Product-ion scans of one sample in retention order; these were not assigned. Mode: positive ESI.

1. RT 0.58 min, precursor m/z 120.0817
           mz Rel. Int. (%)
---------------------------
      91.0555            12
      96.9957             3
     103.0556            16
     105.0719             7
     118.0892             3
     120.0826           100

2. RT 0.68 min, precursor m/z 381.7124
           mz Rel. Int. (%)
---------------------------
      84.0442             9
      84.0813            12
      91.0549            16
     119.0494             9
     129.0670             6
     129.1026            36
     136.0766           100
     137.0811             8
     147.0440            14
     181.0996            18
     215.1412            26
     239.1521            12
     240.1359            12
     257.1253             5
     292.1350             8
     343.2317             8
     373.2032             6
     381.7112             6

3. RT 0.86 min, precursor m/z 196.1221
           mz Rel. Int. (%)
---------------------------
      82.0604             8
      84.0823            60
     102.0546            11
     112.0879            11
     120.0831           100
     121.0845            17
     124.1153            10
     129.1045            24
     130.0649             9
     130.0860            12
     141.0499            11
     147.1120            37
     148.1115            15
     153.1377             9
     161.0441             9
     170.0667            18
     172.0656            52
     180.1041            11

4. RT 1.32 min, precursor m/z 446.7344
           mz Rel. Int. (%)
---------------------------
      84.0830            48
     102.0543            31
     104.0503            30
     120.0834            35
     129.1029            26
     130.0866            31
     147.1163            44
     195.0530            20
     203.1071            44
     226.1534            29
     247.1231            25
     311.1542            22
     316.1284            29
     405.1900            39
     406.2243            35
     438.2287            38
     445.2226            21
     446.7384           100

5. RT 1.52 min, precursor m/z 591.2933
           mz Rel. Int. (%)
---------------------------
     110.0717            33
     129.1036             7
     157.0974             6
     178.1344            20
     185.0944             8
     223.1554            25
     235.0926             7
     251.1519            13
     332.1466            33
     333.1513             6
     361.2010             7
     411.7236             7
     424.7123             6
     474.2502             9
     474.7476             6
     517.7654             7
     518.2755             5
     591.2943           100

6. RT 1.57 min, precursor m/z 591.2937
           mz Rel. Int. (%)
---------------------------
     110.0718            23
     111.0754             5
     129.1050             7
     178.1350            13
     185.0987             7
     223.1583            23
     235.0940             8
     239.1515             6
     251.1493             7
     331.1416            11
     332.1456            43
     333.1503             7
     361.1996            12
     425.7231             6
     474.2458             6
     517.7531             6
     582.2887             5
     591.2958           100

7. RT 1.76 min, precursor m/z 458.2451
           mz Rel. Int. (%)
---------------------------
      86.0953             7
     110.0728             7
     111.0693             6
     129.1043            24
     203.1069            19
     235.1236             4
     240.1352            11
     288.1102             4
     289.1599             9
     303.1596             6
     343.2034             5
     359.1443            13
     360.6903           100
     361.1924            65

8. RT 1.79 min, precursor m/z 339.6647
           mz Rel. Int. (%)
---------------------------
      86.0931            22
     110.0693            24
     129.0860            19
     130.0500            23
     147.0800            35
     156.0755            19
     166.0509            16
     171.0644            26
     172.0446            17
     207.0843            44
     227.0993            25
     235.0827           100
     236.0818            25
     244.1301            48
     294.1216            33
     304.0982            27
     315.0652            20
     322.1190            77

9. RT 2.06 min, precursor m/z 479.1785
           mz Rel. Int. (%)
---------------------------
     136.0791             5
     183.1516             4
     211.1443             5
     251.0469             7
     251.0849           100
     252.0887            14
     269.1173             9
     270.1441             9
     284.1630            12

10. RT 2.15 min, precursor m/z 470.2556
           mz Rel. Int. (%)
---------------------------
      84.0840             6
     110.0730             8
     123.0925             6
     130.0501             8
     147.0789            12
     151.0868            10
     153.1409             9
     181.1369            34
     199.0887            13
     209.1280            14
     227.0873            15
     244.1303           100
     245.1345            12
     452.2462             5

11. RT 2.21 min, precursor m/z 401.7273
           mz Rel. Int. (%)
---------------------------
      84.0814            33
     129.1027            14
     130.0507            12
     136.0762            19
     147.0772            32
     155.1182             4
     181.1339             8
     183.1506             5
     227.1034            18
     233.1300             8
     244.1303           100
     245.1335            12
     261.1246            11
     281.1984             7
     299.2088            24
     396.2610            11

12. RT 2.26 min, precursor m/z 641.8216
           mz Rel. Int. (%)
---------------------------
     110.0716            17
     155.0935             9
     166.0623            14
     217.1191            37
     235.1198            16
     252.0805            10
     266.1264            10
     269.1076            36
     314.1721           100
     315.1754            17
     363.1783            11
     380.1719             9
     397.1661            25
     485.2408            20
     485.7425            10
     533.7669            12
     534.2673             8
     641.8214            57

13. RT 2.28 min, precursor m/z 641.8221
           mz Rel. Int. (%)
---------------------------
     110.0723            14
     166.0613             9
     207.1238             7
     217.1196            42
     235.1205            18
     241.1130             7
     252.0826            10
     266.1252            11
     269.1081            36
     314.1719           100
     315.1721            13
     363.1781             8
     397.1646            22
     485.2415            21
     485.7430            10
     533.7652            11
     534.2671             7
     641.8197            50

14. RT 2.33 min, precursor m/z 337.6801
           mz Rel. Int. (%)
---------------------------
      84.0451             6
     130.0507            20
     136.0760            14
     143.1185            76
     144.1212             4
     147.0772            23
     171.1142            15
     227.1037            13
     233.1292            20
     244.1303           100
     245.1314             9
     261.1242            14
     268.1660             5

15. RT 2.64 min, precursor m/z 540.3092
           mz Rel. Int. (%)
---------------------------
      86.0967            27
     141.1018             7
     155.1182            13
     183.1139             7
     183.1499            13
     195.1136             8
     200.1397            50
     201.1265             8
     201.1399             7
     211.1448            11
     215.1397           100
     216.1426            12
     228.1347            13
     308.1981             7
     316.1846             7
     409.2453             7
     417.7383            10
     537.3018             7

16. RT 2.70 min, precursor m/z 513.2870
           mz Rel. Int. (%)
---------------------------
      84.0447             8
      86.0969             4
     101.0712             5
     120.0813            21
     126.0552             7
     167.1187             4
     171.1500            30
     195.1137             8
     199.1452            14
     217.1345            17
     227.1040             5
     245.1149           100
     246.1179            12
     292.1674             5
     342.1827            13
     455.2654            12
     472.2927             5

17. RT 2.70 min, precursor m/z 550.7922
           mz Rel. Int. (%)
---------------------------
     120.0816             5
     127.0868             5
     133.0612             4
     136.0766            32
     155.0823            18
     183.1500             9
     213.0880            10
     217.1349            14
     230.1147           100
     231.1172            10
     235.1454            17
     245.1285             8
     252.1356             4
     263.1395             9
     337.2247            14
     365.2191            18
     366.2228             4

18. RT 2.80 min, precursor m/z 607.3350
           mz Rel. Int. (%)
---------------------------
      86.0982            14
     120.0810            16
     136.0768            18
     155.0831            14
     183.1506             9
     185.1636             8
     213.0907             9
     213.1607            10
     217.1335            14
     230.1141           100
     231.1147            10
     231.1609            12
     245.1318            10
     259.1535            13
     287.1512             9
     337.2222            10
     365.2189            10
     594.3215             7

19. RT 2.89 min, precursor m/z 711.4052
           mz Rel. Int. (%)
---------------------------
      86.0971            18
     120.0799            12
     171.1138            15
     197.1298             8
     199.1089            33
     217.1361            10
     227.1043            24
     229.1194            11
     245.1286             9
     296.1988             8
     298.1772            20
     342.1818            10
     344.1829           100
     345.1862            16
     397.2450            16
     455.2638             8
     496.3135            25
     583.3260            20

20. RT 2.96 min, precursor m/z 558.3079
           mz Rel. Int. (%)
---------------------------
      86.0982            21
     133.0397            11
     134.0247            12
     151.0511            50
     152.0350            23
     163.0514            35
     183.1476            12
     215.1421            49
     219.1143            36
     229.1572            14
     236.1393           100
     237.1419            17
     245.1165            10
     264.1324            50
     265.1382             8
     329.1564             9
     344.1921             8
     519.3087             8

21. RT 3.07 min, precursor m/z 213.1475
           mz Rel. Int. (%)
---------------------------
      86.0977             4
     109.0955             5
     131.9294             3
     140.1410             3
     143.9925             3
     149.9385             7
     151.9363             2
     155.0730             4
     166.1210             6
     167.9400             4
     171.9907             5
     176.0480             3
     194.9991             4
     211.1197             2
     213.1465           100

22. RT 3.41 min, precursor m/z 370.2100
           mz Rel. Int. (%)
---------------------------
      86.0986            16
     148.0194             9
     178.0619            23
     183.1510            14
     206.0557            48
     211.1455            18
     229.1278            12
     229.1569            81
     230.1581            23
     231.1670             9
     273.1331           100
     274.1346            33
     300.1118             8
     301.1282            79
     302.1354            16
     303.1328             9
     305.0427            12
     318.6978             8

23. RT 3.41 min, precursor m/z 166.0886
           mz Rel. Int. (%)
---------------------------
      84.9608             6
     103.0602            10
     119.0611             7
     119.0722             7
     120.0804           100
     121.0843            19
     123.0920             4
     131.0552             5
     139.1206             6
     140.0261             8
     144.0010            10
     145.0783             6
     161.0688            10
     162.0076            13
     166.0902            25

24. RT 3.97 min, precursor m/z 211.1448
           mz Rel. Int. (%)
---------------------------
      86.0897             4
      88.9034             5
      98.0579             5
     109.0781             4
     138.1283            13
     154.0703            12
     161.0501             4
     164.9901             3
     182.9982             5
     183.1469            21
     194.1154             5
     211.1461           100

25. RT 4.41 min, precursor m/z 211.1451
           mz Rel. Int. (%)
---------------------------
      86.0985            15
      87.1022             4
      88.9083             4
      98.0552             8
      98.9852             4
     114.0889             9
     138.1221             7
     143.9975             4
     154.0766             6
     155.1530             9
     163.0846             5
     166.1248             4
     183.0671             4
     183.1470            11
     195.0646             4
     204.9736             4
     206.0060             4
     211.1463           100

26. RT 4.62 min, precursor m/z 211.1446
           mz Rel. Int. (%)
---------------------------
      86.0982            21
      98.0608             9
     109.8651             5
     131.9292             6
     138.1272            23
     154.0776            11
     155.0863            12
     156.0840             5
     167.0667             9
     170.9598             4
     187.0773             6
     191.0127             7
     211.1474           100

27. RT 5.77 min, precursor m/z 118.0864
           mz Rel. Int. (%)
---------------------------
      78.9233             5
      94.9463            16
     112.9438             5
     114.9615             5
     118.0876           100

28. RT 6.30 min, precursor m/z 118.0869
           mz Rel. Int. (%)
---------------------------
      76.9328             4
     118.0860           100

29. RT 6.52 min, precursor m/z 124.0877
           mz Rel. Int. (%)
---------------------------
      83.0638             9
      84.9621            11
      95.0464             6
     102.9587             7
     116.9715             8
     124.0901           100

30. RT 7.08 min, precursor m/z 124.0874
           mz Rel. Int. (%)
---------------------------
      83.0610             9
      92.9457             3
      98.0614             4
     116.9531             5
     116.9740             4
     124.0890           100

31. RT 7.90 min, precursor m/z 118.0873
           mz Rel. Int. (%)
---------------------------
      76.9331            20
      94.9454             7
     100.0743             7
     109.0188            13
     118.0878           100

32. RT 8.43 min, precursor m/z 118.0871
           mz Rel. Int. (%)
---------------------------
      76.9329            19
      95.9453             7
      99.9270             8
     102.9432             8
     112.9546             7
     118.0876           100

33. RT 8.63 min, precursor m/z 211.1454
           mz Rel. Int. (%)
---------------------------
      86.0962            21
     125.1037             9
     141.0516             9
     149.0144             6
     153.0982             8
     154.0735            11
     158.0535             7
     168.0756             6
     170.0495             5
     183.1550            14
     211.1471           100

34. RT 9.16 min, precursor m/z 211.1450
           mz Rel. Int. (%)
---------------------------
     109.0734             7
     183.0952            10
     197.1006            12
     211.1461           100

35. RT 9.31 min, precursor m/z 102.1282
           mz Rel. Int. (%)
---------------------------
     101.0714            27
     102.1285           100

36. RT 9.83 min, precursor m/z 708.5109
           mz Rel. Int. (%)
---------------------------
     251.0459             7
     327.0797            19
     328.0805             4
     383.1423             7
     439.2037            20
     440.2048             7
     495.2665            42
     496.2704            15
     551.3273            11
     607.3911            27
     608.3984            13
     663.4543           100
     664.4581            51
     665.4621            11
     708.5109             9

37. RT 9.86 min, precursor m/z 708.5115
           mz Rel. Int. (%)
---------------------------
     251.0485             5
     327.0795            15
     383.1429             8
     439.2032            22
     440.2062             4
     495.2683            34
     496.2685            10
     551.3300            10
     607.3930            25
     608.3939            10
     663.4545           100
     664.4586            46
     665.4587             8
     708.5112             7

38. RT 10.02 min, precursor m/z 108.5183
           mz Rel. Int. (%)
---------------------------
      77.9997             7
      85.0086             7
      86.0064            11
      87.0045           100
      87.0665             7
      88.0024            33
      89.0065             9
      96.0091            73
      96.9337             5
      97.0102            42
      97.9498             4
      98.0025             8
      99.9521             8
     100.9430             6
     106.0123            28

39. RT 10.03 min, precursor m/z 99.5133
           mz Rel. Int. (%)
---------------------------
      88.0057            32
      97.0111           100
      98.0082            13

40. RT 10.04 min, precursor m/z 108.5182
           mz Rel. Int. (%)
---------------------------
      78.0015             5
      86.0054            20
      86.9563             5
      87.0051            72
      88.0037            10
      89.9519             4
      95.0141             8
      96.0100           100
      97.0093            26
      98.0139            10
      99.0139            10
      99.9486             6
     104.0160             5
     105.0162            15
     106.0171             9

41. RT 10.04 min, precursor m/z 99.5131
           mz Rel. Int. (%)
---------------------------
      87.0052            22
      88.0050            22
      96.0094            26
      97.0102           100
      98.0045             6

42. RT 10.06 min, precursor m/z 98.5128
           mz Rel. Int. (%)
---------------------------
      74.9373             5
      86.0069             7
      87.0046           100
      88.0060             8
      88.0240             6
      89.9436             5
      90.9512            13
      95.0084             8
      96.0096            94
      96.0901             5
      97.0109            53

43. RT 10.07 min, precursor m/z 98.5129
           mz Rel. Int. (%)
---------------------------
      86.0086            11
      87.0045           100
      88.0052             7
      90.9489             7
      96.0093            58
      97.0102            15

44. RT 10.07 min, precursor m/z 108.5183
           mz Rel. Int. (%)
---------------------------
      78.0010             7
      86.0076            23
      87.0049           100
      88.0041             7
      95.0145             9
      96.0103           100
      99.0112             6
     105.0131            13

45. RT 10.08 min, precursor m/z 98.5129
           mz Rel. Int. (%)
---------------------------
      86.0083             5
      87.0047           100
      90.9509             5
      95.0124            10
      96.0101            99
      97.0112             5

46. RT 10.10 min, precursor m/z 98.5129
           mz Rel. Int. (%)
---------------------------
      78.0029             4
      87.0049            60
      95.0123             4
      96.0101           100
      97.0087             9

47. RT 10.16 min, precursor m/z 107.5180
           mz Rel. Int. (%)
---------------------------
      77.9996            15
      86.0069            62
      86.0252            18
      87.0058            83
      87.0469            22
      87.1031             8
      95.0113           100
      95.1055            10
      96.0101            61
      97.9530            14
     102.0238            22
     104.0198            42
     105.0147            16

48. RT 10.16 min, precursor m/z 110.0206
           mz Rel. Int. (%)
---------------------------
      86.0069             4
      87.0049           100
      95.0122             7
      96.0100            81
     105.0154             8

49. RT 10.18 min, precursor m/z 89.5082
           mz Rel. Int. (%)
---------------------------
      86.0061             5
      87.0048           100

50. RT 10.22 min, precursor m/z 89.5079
           mz Rel. Int. (%)
---------------------------
      78.0005             5
      87.0046           100

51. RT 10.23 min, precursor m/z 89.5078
           mz Rel. Int. (%)
---------------------------
      78.0013             9
      86.0070             4
      87.0046           100

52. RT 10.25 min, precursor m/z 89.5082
           mz Rel. Int. (%)
---------------------------
      77.9994             8
      86.0079             7
      87.0050           100

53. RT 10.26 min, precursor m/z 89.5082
           mz Rel. Int. (%)
---------------------------
      78.0000             4
      86.0076             7
      87.0054           100

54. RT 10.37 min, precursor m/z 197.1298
           mz Rel. Int. (%)
---------------------------
      86.9442             9
      89.9395             8
     101.9384             9
     102.9418            11
     113.9530             9
     118.9501             8
     124.1087            11
     125.9662            11
     126.9631            24
     140.9547            10
     143.9789            16
     152.1149            12
     152.9680             9
     154.0737            20
     169.1296            23
     173.0797            10
     178.9636            13
     197.1309           100

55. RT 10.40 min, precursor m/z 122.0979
           mz Rel. Int. (%)
---------------------------
      89.9369            12
      90.0225            15
      90.9485            27
      99.9496            17
     105.0720           100
     108.9539             8
     113.9647            24
     114.9669             8
     115.9501            10
     119.0070             9
     122.0982             7

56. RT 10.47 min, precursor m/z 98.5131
           mz Rel. Int. (%)
---------------------------
      77.9971             6
      86.0008             6
      87.0055           100
      88.9528             9
      90.9491             5
      95.0133             8
      95.8968             5
      96.0103            49

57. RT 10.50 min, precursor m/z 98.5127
           mz Rel. Int. (%)
---------------------------
      86.0089            14
      87.0050            55
      87.0531             6
      90.9480             9
      96.0096           100

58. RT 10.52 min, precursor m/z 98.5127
           mz Rel. Int. (%)
---------------------------
      78.0000            10
      87.0053            92
      96.0084           100

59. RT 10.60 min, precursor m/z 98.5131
           mz Rel. Int. (%)
---------------------------
      87.0055            39
      90.9459             5
      96.0095           100

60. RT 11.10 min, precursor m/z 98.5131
           mz Rel. Int. (%)
---------------------------
      79.0196             9
      87.0040            41
      95.9665            16
      96.0103           100

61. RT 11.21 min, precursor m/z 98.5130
           mz Rel. Int. (%)
---------------------------
      82.9994             7
      87.0054            90
      90.9455             9
      94.0271            10
      95.0157             7
      96.0103           100
      97.0091             6

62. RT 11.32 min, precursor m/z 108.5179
           mz Rel. Int. (%)
---------------------------
      77.9979            12
      86.0073             9
      87.0042            60
      90.9464             5
      95.0112             6
      96.0101           100
     100.9437             6
     105.0000             7

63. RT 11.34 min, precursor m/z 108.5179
           mz Rel. Int. (%)
---------------------------
      86.0058            11
      87.0034            25
      90.9439             6
      96.0095           100
      97.0089            10
     105.0014            10
     106.0147            12

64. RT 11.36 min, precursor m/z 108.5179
           mz Rel. Int. (%)
---------------------------
      77.9946             8
      80.0493             7
      87.0060           100
      87.0270             6
      95.0103            14
      96.0106            91
      99.9468             5

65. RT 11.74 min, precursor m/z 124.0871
           mz Rel. Int. (%)
---------------------------
      74.9367             7
      99.9443             7
     106.0600             5
     124.0888           100

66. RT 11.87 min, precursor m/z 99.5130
           mz Rel. Int. (%)
---------------------------
      87.1333            13
      97.0110           100

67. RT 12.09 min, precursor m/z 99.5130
           mz Rel. Int. (%)
---------------------------
      88.0058            29
      97.0103           100
      97.9337             6
      98.0051            12

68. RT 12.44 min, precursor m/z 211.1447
           mz Rel. Int. (%)
---------------------------
      84.9619            12
      86.0900             8
      90.9030             5
      98.0583            16
     114.0900             5
     131.9722             6
     145.0903             6
     149.9224             6
     150.9493             5
     164.9672             5
     168.1409             6
     175.1467             6
     183.1494             5
     187.0296             6
     189.0087             5
     196.9398             6
     207.9672             8
     211.1468           100

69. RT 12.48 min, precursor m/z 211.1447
           mz Rel. Int. (%)
---------------------------
      84.9606             7
      86.0968            17
     113.9654             5
     114.0935            12
     140.9202             5
     148.9590             5
     148.9790             6
     150.0607             6
     153.0598             5
     155.0715             5
     158.9121             8
     159.9663             6
     180.0588             6
     195.1128             7
     197.9339             9
     204.9790             5
     209.1374             6
     211.1463           100

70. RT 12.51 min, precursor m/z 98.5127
           mz Rel. Int. (%)
---------------------------
      86.0064            10
      87.0047           100
      95.0137             8
      95.9752             7
      96.0099            59

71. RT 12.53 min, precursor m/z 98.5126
           mz Rel. Int. (%)
---------------------------
      87.0039           100
      90.9473             9
      91.9564             9
      95.0130            21
      96.0105            95

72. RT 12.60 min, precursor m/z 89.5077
           mz Rel. Int. (%)
---------------------------
      77.9995             5
      87.0052           100
      88.0064             5

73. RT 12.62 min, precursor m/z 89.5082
           mz Rel. Int. (%)
---------------------------
      78.0004            14
      86.0047             9
      87.0048           100

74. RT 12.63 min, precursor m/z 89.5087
           mz Rel. Int. (%)
---------------------------
      78.0004            11
      86.0068             8
      87.0050           100

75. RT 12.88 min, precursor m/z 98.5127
           mz Rel. Int. (%)
---------------------------
      87.0058            59
      89.9644             7
      96.0089           100

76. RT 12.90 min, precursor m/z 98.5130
           mz Rel. Int. (%)
---------------------------
      78.0005            11
      87.0045            69
      95.0125            12
      96.0104           100

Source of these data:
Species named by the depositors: Escherichia coli
MS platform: maXis 4G
Material: culture supernatant
Extract: solid-phase extraction, methanol eluate
Medium: tryptic soy broth
Data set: AMG Bloom Attack
MassIVE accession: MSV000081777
